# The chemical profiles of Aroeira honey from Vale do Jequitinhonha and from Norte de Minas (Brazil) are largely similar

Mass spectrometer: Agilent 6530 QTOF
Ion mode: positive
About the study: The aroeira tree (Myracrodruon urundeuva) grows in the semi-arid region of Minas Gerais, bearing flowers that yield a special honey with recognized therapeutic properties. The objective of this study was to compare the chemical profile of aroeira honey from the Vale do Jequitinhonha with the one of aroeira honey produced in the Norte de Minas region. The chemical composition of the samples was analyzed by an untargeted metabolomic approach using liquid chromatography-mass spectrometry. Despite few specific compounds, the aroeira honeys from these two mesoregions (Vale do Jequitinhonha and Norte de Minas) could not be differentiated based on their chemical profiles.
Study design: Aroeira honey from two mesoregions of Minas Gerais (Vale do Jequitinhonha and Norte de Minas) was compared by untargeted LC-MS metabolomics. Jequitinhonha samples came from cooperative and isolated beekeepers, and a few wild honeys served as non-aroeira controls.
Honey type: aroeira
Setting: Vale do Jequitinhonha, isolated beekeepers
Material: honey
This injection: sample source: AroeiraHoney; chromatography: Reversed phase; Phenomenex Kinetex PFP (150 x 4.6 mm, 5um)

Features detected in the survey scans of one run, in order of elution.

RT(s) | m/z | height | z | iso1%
246 | 146.081 | 1.0e3 | - | -
246 | 255.269 | 9.4e2 | - | -
247 | 124.896 | 1.1e3 | - | -
247 | 943.992 | 1.4e3 | - | -
247 | 179.070 | 1.4e3 | - | -
247 | 265.026 | 1.2e3 | - | -
248 | 193.931 | 1.0e3 | - | -
248 | 250.086 | 1.0e3 | - | -
248 | 213.186 | 9.0e2 | - | -
249 | 371.316 | 1.3e3 | - | -
249 | 407.115 | 1.2e3 | - | -
250 | 219.049 | 1.4e3 | - | -
250 | 331.320 | 9.0e2 | - | -
250 | 113.034 | 1.5e3 | - | -
250 | 316.999 | 1.2e3 | - | -
250 | 175.919 | 1.1e3 | - | -
250 | 151.029 | 9.4e2 | - | -
251 | 114.969 | 1.1e3 | - | -
251 | 106.971 | 9.8e2 | - | -
251 | 207.030 | 8.9e2 | - | -
251 | 100.932 | 1.8e3 | - | -
251 | 134.942 | 1.1e3 | - | -
252 | 234.151 | 1.5e3 | - | -
252 | 275.112 | 9.3e2 | - | -
252 | 276.141 | 9.0e2 | - | -
252 | 113.000 | 8.9e2 | - | -
252 | 115.039 | 1.2e3 | - | -
252 | 419.317 | 1.1e3 | - | -
252 | 129.054 | 9.5e2 | - | -
253 | 371.312 | 1.1e3 | - | -
253 | 341.269 | 1.1e3 | - | -
253 | 114.946 | 9.6e2 | - | -
254 | 156.981 | 1.6e3 | - | -
254 | 144.102 | 9.7e2 | - | -
254 | 353.302 | 1.1e3 | - | -
254 | 140.986 | 1.0e3 | - | -
254 | 114.065 | 9.7e2 | - | -
254 | 207.034 | 9.1e2 | - | -
255 | 174.991 | 1.4e3 | - | -
255 | 316.995 | 9.9e2 | - | -
255 | 115.041 | 9.6e2 | - | -
255 | 116.071 | 9.0e2 | - | -
256 | 126.969 | 1.2e3 | - | -
257 | 229.155 | 1.5e3 | - | -
257 | 265.024 | 1.5e3 | - | -
257 | 254.993 | 1.3e3 | - | -
257 | 273.186 | 1.2e3 | - | -
257 | 269.108 | 1.4e3 | - | -
258 | 109.944 | 1.8e3 | - | -
258 | 122.097 | 2.4e3 | - | -
258 | 140.957 | 1.9e3 | - | -
258 | 329.172 | 1.7e3 | - | -
258 | 122.968 | 1.6e3 | - | -
258 | 125.927 | 1.3e3 | - | -
258 | 353.306 | 1.1e3 | - | -
259 | 122.964 | 1.5e3 | - | -
259 | 137.065 | 1.4e3 | - | -
259 | 104.008 | 1.3e3 | - | -
259 | 151.028 | 1.1e3 | - | -
259 | 113.059 | 8.8e2 | - | -
259 | 219.047 | 1.6e3 | - | -
259 | 271.261 | 9.4e2 | - | -
260 | 167.034 | 1.6e3 | - | -
260 | 111.044 | 1.4e3 | - | -
260 | 105.034 | 1.1e3 | - | -
260 | 255.268 | 1.1e3 | - | -
260 | 273.183 | 1.1e3 | - | -
260 | 332.987 | 9.7e2 | - | -
261 | 241.944 | 1.9e3 | - | -
261 | 245.076 | 1.1e3 | - | -
261 | 419.319 | 1.0e3 | - | -
262 | 115.039 | 1.1e3 | - | -
262 | 158.995 | 9.2e2 | - | -
262 | 110.008 | 1.5e3 | - | -
262 | 143.029 | 9.3e2 | - | -
263 | 232.133 | 3.6e3 | - | -
263 | 244.944 | 1.6e3 | - | -
263 | 216.126 | 9.0e2 | - | -
264 | 365.103 | 1.4e3 | - | -
264 | 193.930 | 1.0e3 | - | -
265 | 152.903 | 2.3e3 | - | -
265 | 419.315 | 1.1e3 | - | -
265 | 391.285 | 3.2e3 | - | -
265 | 174.992 | 1.8e3 | - | -
266 | 250.087 | 1.3e3 | - | -
266 | 353.304 | 1.2e3 | - | -
266 | 122.054 | 1.2e3 | - | -
266 | 126.949 | 1.1e3 | - | -
267 | 244.941 | 1.6e3 | - | -
267 | 279.157 | 1.2e3 | - | -
267 | 124.039 | 1.2e3 | - | -
267 | 105.033 | 1.1e3 | - | -
267 | 141.003 | 9.7e2 | - | -
267 | 121.029 | 2.7e3 | - | -
267 | 109.944 | 2.5e3 | - | -
267 | 122.097 | 1.9e3 | - | -
267 | 125.928 | 1.4e3 | - | -
267 | 371.314 | 1.2e3 | - | -
267 | 353.299 | 1.0e3 | - | -
267 | 394.297 | 9.1e2 | - | -
268 | 134.893 | 2.3e3 | - | -
268 | 107.085 | 9.0e2 | - | -
269 | 140.958 | 1.7e3 | - | -
269 | 142.906 | 1.2e3 | - | -
269 | 134.943 | 9.9e2 | - | -
270 | 234.149 | 1.5e3 | - | -
270 | 271.266 | 9.2e2 | - | -
271 | 157.008 | 1.3e3 | - | -
271 | 441.299 | 1.1e3 | - | -
271 | 130.992 | 9.8e2 | - | -
272 | 106.972 | 1.1e3 | - | -
272 | 392.288 | 1.1e3 | - | -
272 | 277.152 | 9.8e2 | - | -
272 | 174.990 | 1.4e3 | - | -
272 | 134.940 | 9.8e2 | - | -
273 | 114.949 | 1.2e3 | - | -
273 | 175.920 | 1.1e3 | - | -
273 | 122.055 | 1.5e3 | - | -
274 | 316.997 | 1.1e3 | - | -
274 | 102.944 | 9.9e2 | - | -
275 | 331.319 | 1.1e3 | - | -
275 | 218.931 | 1.0e3 | - | -
276 | 175.088 | 1.1e3 | - | -
277 | 393.298 | 1.9e3 | - | -
277 | 441.298 | 9.4e2 | - | -
278 | 126.965 | 9.8e2 | - | -
278 | 271.262 | 9.2e2 | - | -
279 | 137.064 | 1.9e3 | - | -
279 | 329.177 | 1.1e3 | - | -
279 | 175.085 | 1.1e3 | - | -
279 | 130.066 | 9.2e2 | - | -
280 | 122.052 | 1.3e3 | - | -
280 | 315.158 | 9.7e2 | - | -
281 | 149.061 | 1.3e3 | - | -
281 | 316.993 | 1.2e3 | - | -
281 | 180.975 | 9.5e2 | - | -
282 | 198.931 | 1.1e3 | - | -
282 | 107.050 | 8.9e2 | - | -
282 | 207.033 | 9.3e2 | - | -
283 | 174.992 | 1.5e3 | - | -
283 | 216.125 | 1.1e3 | - | -
284 | 317.000 | 1.0e3 | - | -
285 | 339.129 | 1.4e3 | - | -
285 | 113.059 | 1.0e3 | - | -
286 | 298.127 | 1.5e3 | - | -
286 | 280.118 | 2.1e3 | - | -
286 | 230.140 | 1.9e3 | - | -
286 | 167.032 | 1.1e3 | - | -
286 | 170.997 | 1.0e3 | - | -
287 | 157.007 | 1.1e3 | - | -
287 | 295.158 | 1.0e3 | - | -
287 | 276.196 | 1.0e3 | - | -
287 | 148.043 | 1.0e3 | - | -
287 | 248.149 | 1.3e3 | - | -
287 | 144.102 | 1.2e3 | - | -
287 | 126.949 | 9.9e2 | - | -
288 | 141.003 | 1.4e3 | - | -
288 | 315.156 | 1.0e3 | - | -
289 | 112.954 | 1.2e3 | - | -
289 | 216.126 | 9.3e2 | - | -
290 | 282.133 | 2.1e3 | - | -
290 | 346.141 | 1.1e3 | - | -
290 | 141.000 | 9.2e2 | - | -
290 | 219.074 | 1.3e3 | - | -
290 | 419.317 | 1.1e3 | - | -
290 | 138.091 | 9.9e2 | - | -
291 | 128.050 | 1.6e3 | - | -
291 | 236.150 | 1.0e3 | - | -
291 | 255.268 | 9.4e2 | - | -
291 | 148.039 | 1.6e3 | - | -
291 | 120.955 | 1.5e3 | - | -
292 | 124.045 | 1.3e3 | - | -
292 | 126.969 | 9.3e2 | - | -
292 | 114.065 | 8.9e2 | - | -
293 | 300.145 | 2.3e3 | - | -
293 | 219.077 | 1.4e3 | - | -
293 | 259.069 | 1.1e3 | - | -
293 | 148.073 | 1.1e3 | - | -
293 | 216.123 | 1.0e3 | - | -
293 | 149.062 | 1.5e3 | - | -
294 | 329.083 | 1.6e3 | - | -
294 | 134.944 | 9.2e2 | - | -
294 | 129.055 | 1.1e3 | - | -
295 | 441.296 | 1.1e3 | - | -
295 | 141.959 | 1.1e3 | - | -
295 | 316.994 | 1.0e3 | - | -
295 | 170.994 | 9.6e2 | - | -
295 | 120.954 | 2.6e3 | - | -
295 | 100.956 | 1.7e3 | - | -
295 | 248.152 | 1.1e3 | - | -
295 | 295.162 | 1.1e3 | - | -
295 | 119.088 | 1.0e3 | - | -
296 | 353.302 | 1.1e3 | - | -
296 | 346.136 | 9.7e2 | - | -
296 | 329.175 | 1.4e3 | - | -
297 | 366.116 | 2.1e3 | - | -
297 | 132.102 | 1.9e3 | - | -
297 | 120.907 | 9.3e2 | - | -
297 | 123.078 | 1.4e3 | - | -
297 | 311.116 | 1.2e3 | - | -
297 | 175.919 | 1.1e3 | - | -
297 | 124.963 | 9.0e2 | - | -
298 | 282.134 | 2.5e3 | - | -
298 | 193.929 | 1.4e3 | - | -
298 | 234.149 | 1.3e3 | - | -
298 | 309.121 | 1.1e3 | - | -
298 | 527.393 | 9.1e2 | - | -
299 | 329.086 | 2.5e3 | - | -
299 | 220.028 | 1.9e3 | - | -
299 | 107.050 | 2.3e3 | - | -
299 | 148.047 | 2.2e3 | - | -
299 | 110.070 | 2.2e3 | - | -
299 | 166.961 | 1.5e3 | - | -
299 | 194.081 | 1.1e3 | - | -
299 | 204.062 | 1.1e3 | - | -
299 | 382.148 | 1.1e3 | - | -
299 | 102.946 | 1.0e3 | - | -
299 | 392.286 | 9.1e2 | - | -
300 | 109.065 | 1.9e3 | - | -
300 | 103.054 | 1.9e3 | - | -
300 | 190.061 | 9.3e2 | - | -
300 | 141.960 | 9.0e2 | - | -
300 | 122.069 | 8.8e2 | - | -
300 | 137.060 | 3.5e3 | - | -
300 | 170.997 | 1.2e3 | - | -
301 | 226.045 | 1.1e3 | - | -
301 | 168.952 | 9.0e2 | - | -
301 | 118.066 | 2.7e3 | - | -
301 | 140.957 | 2.2e3 | - | -
301 | 137.963 | 1.6e3 | - | -
301 | 329.171 | 1.1e3 | - | -
301 | 223.064 | 1.0e3 | - | -
301 | 105.046 | 9.0e2 | - | -
302 | 109.945 | 1.6e3 | - | -
302 | 244.944 | 1.5e3 | - | -
302 | 127.073 | 1.2e3 | - | -
302 | 125.927 | 1.2e3 | - | -
302 | 106.972 | 9.3e2 | - | -
302 | 108.082 | 9.2e2 | - | -
302 | 122.024 | 1.1e3 | - | -
302 | 107.085 | 9.7e2 | - | -
303 | 279.160 | 1.7e3 | - | -
303 | 152.982 | 1.6e3 | - | -
303 | 143.034 | 9.0e2 | - | -
304 | 295.159 | 1.7e3 | - | -
305 | 116.931 | 1.5e3 | - | -
305 | 248.149 | 1.3e3 | - | -
305 | 152.979 | 1.1e3 | - | -
305 | 236.148 | 9.6e2 | - | -
306 | 230.138 | 2.4e3 | - | -
306 | 150.112 | 9.1e2 | - | -
306 | 138.057 | 9.0e2 | - | -
306 | 107.068 | 9.9e2 | - | -
307 | 100.932 | 1.8e3 | - | -
307 | 126.948 | 9.1e2 | - | -
308 | 126.967 | 9.3e2 | - | -
308 | 113.060 | 9.1e2 | - | -
308 | 258.135 | 2.8e3 | - | -
309 | 146.060 | 1.1e3 | - | -
309 | 244.942 | 1.8e3 | - | -
309 | 112.956 | 1.4e3 | - | -
309 | 275.110 | 1.0e3 | - | -
310 | 207.034 | 1.2e3 | - | -
310 | 152.902 | 1.9e3 | - | -
311 | 219.049 | 9.4e2 | - | -
311 | 134.943 | 9.7e2 | - | -
312 | 133.928 | 1.9e3 | - | -
312 | 140.955 | 1.6e3 | - | -
312 | 129.054 | 1.1e3 | - | -
312 | 198.932 | 9.7e2 | - | -
312 | 158.154 | 8.9e2 | - | -
312 | 115.039 | 1.1e3 | - | -
313 | 229.155 | 2.6e3 | - | -
313 | 189.066 | 1.2e3 | - | -
313 | 248.149 | 1.1e3 | - | -
314 | 441.802 | 1.3e3 | - | -
314 | 488.177 | 1.2e3 | - | -
314 | 142.905 | 9.3e2 | - | -
314 | 506.187 | 3.3e3 | 1 | 30
314 | 125.023 | 1.2e3 | - | -
314 | 136.070 | 1.1e3 | - | -
314 | 254.995 | 1.0e3 | - | -
314 | 126.949 | 9.7e2 | - | -
314 | 233.140 | 9.2e2 | - | -
314 | 152.058 | 9.2e2 | - | -
315 | 230.141 | 1.7e3 | - | -
315 | 241.154 | 1.2e3 | - | -
315 | 193.929 | 1.1e3 | - | -
317 | 112.957 | 1.3e3 | - | -
317 | 382.147 | 9.5e2 | - | -
317 | 315.159 | 9.2e2 | - | -
317 | 109.947 | 9.3e2 | - | -
318 | 296.112 | 1.4e3 | - | -
318 | 203.082 | 1.3e3 | - | -
318 | 150.092 | 2.2e3 | - | -
318 | 175.087 | 1.4e3 | - | -
319 | 136.075 | 1.0e3 | - | -
319 | 154.974 | 1.0e3 | - | -
319 | 140.956 | 1.6e3 | - | -
320 | 130.065 | 1.6e3 | - | -
320 | 132.045 | 1.1e3 | - | -
320 | 120.954 | 2.3e3 | - | -
320 | 158.061 | 1.2e3 | - | -
320 | 248.152 | 9.0e2 | - | -
321 | 241.154 | 1.5e3 | - | -
321 | 174.991 | 1.2e3 | - | -
321 | 236.149 | 9.3e2 | - | -
321 | 219.048 | 1.2e3 | - | -
321 | 234.150 | 1.1e3 | - | -
322 | 102.943 | 8.9e2 | - | -
323 | 141.958 | 1.1e3 | - | -
323 | 287.109 | 1.0e3 | - | -
323 | 174.992 | 1.1e3 | - | -
324 | 250.165 | 1.0e3 | - | -
324 | 158.996 | 1.0e3 | - | -
325 | 232.146 | 3.0e3 | - | -
325 | 128.050 | 1.9e3 | - | -
325 | 152.980 | 1.3e3 | - | -
325 | 456.209 | 1.2e3 | - | -
325 | 193.930 | 1.1e3 | - | -
325 | 152.905 | 2.1e3 | - | -
325 | 136.077 | 9.4e2 | - | -
326 | 122.096 | 2.6e3 | - | -
326 | 122.968 | 1.9e3 | - | -
326 | 178.098 | 1.3e3 | - | -
326 | 441.802 | 1.2e3 | - | -
326 | 259.069 | 1.4e3 | - | -
326 | 118.065 | 1.2e3 | - | -
326 | 219.076 | 1.2e3 | - | -
326 | 109.946 | 1.1e3 | - | -
326 | 441.299 | 1.1e3 | - | -
326 | 148.040 | 1.0e3 | - | -
326 | 281.054 | 1.0e3 | - | -
327 | 109.102 | 1.3e3 | - | -
327 | 146.098 | 2.0e3 | - | -
327 | 241.156 | 1.8e3 | - | -
327 | 301.195 | 1.3e3 | - | -
327 | 140.959 | 1.2e3 | - | -
327 | 141.002 | 1.2e3 | - | -
327 | 114.066 | 1.0e3 | - | -
327 | 135.045 | 9.7e2 | - | -
327 | 129.054 | 9.0e2 | - | -
328 | 113.964 | 2.1e3 | - | -
328 | 110.071 | 1.8e3 | - | -
328 | 194.081 | 1.0e3 | - | -
329 | 316.994 | 9.1e2 | - | -
329 | 102.128 | 2.5e3 | - | -
329 | 167.034 | 1.4e3 | - | -
329 | 924.014 | 9.8e2 | - | -
330 | 299.113 | 2.2e3 | - | -
330 | 122.054 | 1.3e3 | - | -
330 | 371.317 | 9.1e2 | - | -
330 | 152.981 | 1.8e3 | - | -
330 | 105.034 | 1.1e3 | - | -
330 | 456.206 | 1.1e3 | - | -
331 | 414.271 | 1.6e3 | - | -
331 | 166.962 | 1.4e3 | - | -
331 | 175.089 | 1.3e3 | - | -
331 | 170.997 | 1.2e3 | - | -
331 | 158.996 | 9.8e2 | - | -
331 | 120.907 | 9.6e2 | - | -
332 | 221.090 | 1.3e3 | - | -
332 | 157.008 | 1.1e3 | - | -
332 | 405.128 | 1.1e3 | - | -
332 | 203.081 | 1.1e3 | - | -
332 | 382.148 | 9.3e2 | - | -
332 | 107.049 | 8.9e2 | - | -
333 | 329.174 | 1.3e3 | - | -
333 | 134.942 | 1.1e3 | - | -
333 | 121.029 | 2.9e3 | - | -
333 | 104.008 | 1.4e3 | - | -
333 | 125.929 | 9.8e2 | - | -
334 | 297.241 | 1.9e3 | - | -
334 | 161.060 | 1.8e3 | - | -
334 | 109.944 | 1.5e3 | - | -
334 | 111.045 | 1.3e3 | - | -
334 | 124.040 | 1.3e3 | - | -
334 | 179.070 | 1.1e3 | - | -
334 | 123.117 | 1.0e3 | - | -
334 | 140.958 | 1.4e3 | - | -
334 | 170.997 | 1.0e3 | - | -
334 | 236.149 | 9.3e2 | - | -
335 | 273.186 | 1.5e3 | - | -
335 | 315.157 | 1.4e3 | - | -
335 | 198.930 | 1.0e3 | - | -
335 | 320.122 | 1.9e3 | - | -
335 | 353.304 | 9.5e2 | - | -
336 | 289.092 | 1.3e3 | - | -
337 | 103.055 | 1.7e3 | - | -
337 | 144.100 | 1.2e3 | - | -
337 | 170.081 | 1.1e3 | - | -
337 | 180.974 | 8.9e2 | - | -
337 | 109.103 | 1.0e3 | - | -
337 | 126.968 | 8.9e2 | - | -
337 | 190.098 | 8.9e2 | - | -
338 | 114.948 | 1.0e3 | - | -
338 | 122.052 | 1.0e3 | - | -
338 | 219.049 | 9.7e2 | - | -
339 | 180.103 | 1.7e3 | - | -
340 | 166.960 | 1.3e3 | - | -
